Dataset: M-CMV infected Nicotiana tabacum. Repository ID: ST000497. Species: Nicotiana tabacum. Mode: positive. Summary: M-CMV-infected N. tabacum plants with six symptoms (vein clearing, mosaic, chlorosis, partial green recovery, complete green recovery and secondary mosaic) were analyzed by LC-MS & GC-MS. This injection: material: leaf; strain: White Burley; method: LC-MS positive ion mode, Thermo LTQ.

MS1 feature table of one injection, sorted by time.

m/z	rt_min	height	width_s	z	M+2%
621.6	4.56	1.0e4	5	-	-
454.5	4.57	4.1e4	3	-	-
105.1	4.57	2.4e4	11	-	-
275.3	4.57	2.3e4	2	1	-
522.3	4.57	1.8e4	3	-	-
441.3	4.57	1.4e4	10	-	-
292.3	4.57	1.2e4	4	-	-
566.3	4.57	1.1e4	5	-	-
552.3	4.57	1.1e4	4	-	-
453.5	4.58	5.0e4	2	-	-
523.4	4.58	4.0e4	6	-	-
707.7	4.58	2.5e4	3	-	-
274.2	4.58	2.2e4	2	-	-
670.3	4.58	1.5e4	4	-	-
467.3	4.58	1.2e4	3	-	-
461.4	4.58	1.1e4	4	-	-
290.3	4.58	2.4e4	3	-	-
312.3	4.58	1.6e4	4	-	-
591.5	4.58	1.1e4	9	-	-
686.4	4.58	1.1e4	18	-	-
713.5	4.58	1.0e4	4	-	-
214.2	4.59	3.1e4	3	-	-
623.6	4.59	2.4e4	2	1	-
410.3	4.59	1.4e4	2	-	-
415.4	4.59	1.1e4	6	-	-
302.2	4.60	1.6e4	2	-	-
365.3	4.60	2.9e4	2	-	-
562.8	4.60	2.9e4	2	-	-
272.3	4.60	1.9e4	3	-	-
416.4	4.60	1.1e4	9	-	-
482.4	4.60	1.1e4	21	-	-
616.4	4.60	1.0e4	14	-	-
761.5	4.61	2.2e4	4	1	-
255.3	4.61	2.0e4	5	-	-
869.5	4.61	1.8e4	3	-	-
849.6	4.61	1.4e4	2	-	-
462.3	4.61	1.4e4	3	-	-
435.9	4.61	1.3e4	3	-	-
447.5	4.61	1.3e4	2	-	-
859.7	4.61	1.3e4	6	-	-
